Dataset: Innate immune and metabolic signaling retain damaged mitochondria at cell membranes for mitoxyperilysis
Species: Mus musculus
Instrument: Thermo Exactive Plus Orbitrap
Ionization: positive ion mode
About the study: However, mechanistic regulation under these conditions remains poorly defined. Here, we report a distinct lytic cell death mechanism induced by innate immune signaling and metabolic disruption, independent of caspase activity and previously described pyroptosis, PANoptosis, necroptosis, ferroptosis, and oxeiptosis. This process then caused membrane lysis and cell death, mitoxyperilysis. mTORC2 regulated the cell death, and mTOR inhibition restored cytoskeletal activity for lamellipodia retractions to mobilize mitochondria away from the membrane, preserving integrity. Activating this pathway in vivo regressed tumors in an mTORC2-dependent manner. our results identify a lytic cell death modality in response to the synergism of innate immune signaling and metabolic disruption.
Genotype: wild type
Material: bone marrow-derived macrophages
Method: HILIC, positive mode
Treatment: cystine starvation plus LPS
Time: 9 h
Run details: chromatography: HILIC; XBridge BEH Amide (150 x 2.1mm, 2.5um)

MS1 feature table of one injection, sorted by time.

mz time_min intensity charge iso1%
122.0809 10.68 9.4e5 - -
194.0808 10.68 9.3e5 - -
217.1540 10.68 4.8e5 - -
104.0704 10.68 2.5e5 - -
179.0401 10.72 6.3e5 - -
408.2113 10.72 4.1e5 - -
286.3093 10.72 3.1e5 - -
155.1539 10.72 3.0e5 - -
785.6490 10.80 1.3e6 1 49
126.0659 10.80 8.6e5 - -
256.8495 10.80 7.2e5 - -
811.6649 10.80 5.6e5 - -
113.0343 10.80 3.4e5 - -
152.9946 10.80 3.3e5 - -
799.6645 10.80 2.9e5 1 51
384.7705 10.84 7.6e5 2 50
184.0714 10.84 5.6e5 - -
111.9681 10.84 4.2e5 - -
370.4028 10.84 4.0e5 1 26
128.9505 10.84 2.8e5 - -
757.6174 10.84 2.6e5 - -
729.5871 10.88 8.4e5 1 46
451.2173 10.88 2.8e5 - -
110.5183 10.88 2.5e5 - -
717.5870 10.92 1.9e6 1 47
725.5537 10.92 7.0e5 1 45
290.5225 10.92 1.9e5 - -
379.2491 10.96 8.1e5 2 51
761.6233 10.96 7.6e5 1 37
463.3281 10.96 6.0e5 - -
122.9637 10.96 5.1e5 - -
828.4364 10.96 4.5e5 1 46
298.3092 10.96 4.1e5 1 28
131.9740 10.96 3.6e5 - -
481.3388 10.96 3.5e5 - -
137.9872 10.96 3.5e5 - -
169.9895 10.96 3.1e5 - -
479.3230 10.96 3.0e5 - -
520.5076 10.96 2.8e5 - -
497.0584 10.96 2.5e5 - -
102.0911 10.96 2.5e5 - -
120.1017 10.96 2.4e5 - -
737.5323 10.96 2.0e5 - -
115.0169 10.99 1.0e6 - -
188.0000 10.99 5.6e5 - -
174.9797 10.99 5.0e5 - -
216.0059 10.99 4.1e5 - -
107.5171 10.99 2.8e5 - -
155.9930 10.99 2.8e5 - -
836.5386 11.03 1.2e6 1 55
267.1442 11.03 9.4e5 - -
326.3767 11.03 8.9e5 1 26
81.0446 11.03 6.0e5 - -
132.1016 11.03 5.3e5 - -
245.1487 11.03 4.8e5 - -
191.9617 11.03 3.1e5 - -
812.5398 11.07 1.1e6 1 47
414.3563 11.07 7.5e5 - -
661.5253 11.07 6.6e5 - -
651.5322 11.07 4.2e5 - -
434.7786 11.07 4.2e5 - -
300.2885 11.07 3.0e5 - -
124.0755 11.07 2.6e5 - -
810.5239 11.07 2.5e5 - -
611.5368 11.07 2.5e5 - -
585.3728 11.07 2.4e5 - -
887.5602 11.11 2.5e6 1 51
123.0788 11.11 1.9e6 - -
360.3610 11.11 1.6e6 1 32
885.5442 11.11 1.0e6 1 53
647.5096 11.11 6.9e5 - -
814.5565 11.11 6.4e5 1 54
424.3406 11.11 5.4e5 - -
290.1880 11.11 5.1e5 - -
412.3406 11.11 3.6e5 - -
311.1047 11.11 3.5e5 - -
653.5482 11.11 3.4e5 - -
508.3748 11.15 2.1e6 1 29
811.6649 11.15 1.7e6 1 50
799.6647 11.15 1.2e6 1 43
270.1133 11.15 1.1e6 - -
134.0597 11.15 1.0e6 - -
210.1138 11.15 4.4e5 - -
786.5242 11.15 3.0e5 1 48
362.1730 11.15 2.9e5 - -
842.4577 11.15 2.3e5 - -
613.5164 11.15 2.2e5 - -
322.2105 11.15 1.9e5 - -
788.5395 11.19 2.3e6 1 47
759.6333 11.19 1.8e6 1 46
629.5481 11.19 1.8e6 1 46
599.5017 11.19 1.7e6 1 41
298.3456 11.19 1.0e6 1 21
729.5869 11.19 8.4e5 1 53
601.5177 11.19 7.4e5 1 39
760.5078 11.19 5.3e5 1 50
717.5511 11.19 5.3e5 - -
876.5548 11.19 5.1e5 - -
757.6176 11.19 4.5e5 - -
113.0707 11.19 2.5e5 - -
603.5329 11.23 2.3e6 1 47
506.3592 11.23 1.5e6 1 31
386.3250 11.23 1.2e6 - -
494.3592 11.23 7.2e5 1 29
880.5865 11.23 5.6e5 1 42
86.0598 11.23 5.1e5 - -
146.0809 11.23 3.4e5 - -
368.4235 11.23 3.2e5 - -
374.3402 11.23 1.9e5 - -
878.5709 11.23 1.9e5 - -
270.3145 11.27 2.3e6 - -
730.5307 11.27 8.0e5 - -
734.4935 11.27 7.5e5 1 40
379.2491 11.27 6.7e5 - -
719.5672 11.27 3.8e5 - -
863.5593 11.27 2.9e5 1 73
192.0684 11.27 2.8e5 - -
205.9273 11.27 2.1e5 - -
435.2802 11.27 1.9e5 - -
793.4669 11.31 1.2e6 1 47
124.9996 11.31 1.1e6 - -
208.0633 11.31 9.0e5 - -
566.4524 11.31 7.8e5 - -
575.5013 11.31 5.5e5 1 52
293.1898 11.31 3.8e5 - -
774.0222 11.31 2.7e5 2 86
185.0762 11.31 2.5e5 - -
552.4013 11.35 1.2e6 - -
144.0652 11.35 9.2e5 - -
577.5170 11.35 9.0e5 1 44
198.1597 11.35 7.6e5 - -
346.3089 11.35 5.9e5 1 25
251.0765 11.35 4.9e5 - -
71.0849 11.35 3.8e5 - -
816.4434 11.35 3.3e5 - -
830.4327 11.35 2.5e5 - -
192.0511 11.35 2.0e5 - -
139.0023 11.35 1.8e5 - -
538.3856 11.38 2.4e6 - -
550.3856 11.38 1.2e6 - -
452.3120 11.38 9.8e5 - -
136.0213 11.38 2.6e5 - -
549.4863 11.38 2.0e5 - -
388.3923 11.38 1.9e5 - -
791.5586 11.42 2.0e6 1 31
568.3376 11.42 1.1e6 - -
538.4217 11.42 9.6e5 - -
570.3535 11.42 8.8e5 - -
419.3141 11.42 8.6e5 - -
528.1927 11.42 8.5e5 - -
546.3540 11.42 7.8e5 - -
310.1607 11.42 5.8e5 - -
605.5489 11.42 5.7e5 1 51
844.4740 11.42 4.1e5 1 64
72.0803 11.42 3.7e5 - -
404.2344 11.42 3.2e5 - -
282.6135 11.42 2.5e5 - -
493.5680 11.42 2.5e5 - -
614.2642 11.46 1.8e6 - -
338.6204 11.46 7.5e5 - -
338.4197 11.46 7.3e5 - -
271.3178 11.46 5.6e5 - -
368.3506 11.46 5.1e5 - -
342.3351 11.46 5.0e5 - -
340.3196 11.46 4.8e5 1 24
329.3807 11.46 4.5e5 - -
104.1066 11.46 2.9e5 - -
493.8188 11.46 2.3e5 - -
422.7730 11.50 7.2e5 2 40
282.3515 11.50 6.7e5 - -
282.1848 11.50 6.3e5 - -
395.2559 11.50 4.6e5 - -
338.8210 11.50 4.4e5 - -
86.0959 11.50 3.6e5 - -
311.1449 11.50 2.7e5 - -
395.4564 11.50 2.7e5 - -
852.4191 11.50 1.9e5 - -
520.3384 11.54 1.9e6 1 27
123.0790 11.54 1.6e6 - -
71.0852 11.54 1.2e6 - -
508.3385 11.54 9.3e5 - -
82.0523 11.54 8.6e5 - -
351.9786 11.54 8.1e5 2 49
352.2293 11.54 8.0e5 - -
281.9852 11.54 7.4e5 - -
281.7847 11.54 7.4e5 - -
468.9697 11.54 7.3e5 3 76
240.2678 11.54 6.0e5 - -
85.1008 11.54 4.4e5 - -
329.5477 11.54 3.8e5 - -
395.0553 11.54 3.7e5 - -
736.5098 11.54 3.5e5 - -
776.5395 11.54 3.4e5 - -
334.4773 11.54 3.3e5 - -
88.5088 11.54 3.2e5 - -
125.0900 11.54 2.9e5 - -
90.0081 11.54 2.7e5 - -
318.2778 11.54 2.6e5 - -
281.2940 11.54 2.3e5 - -
165.1392 11.54 2.0e5 - -
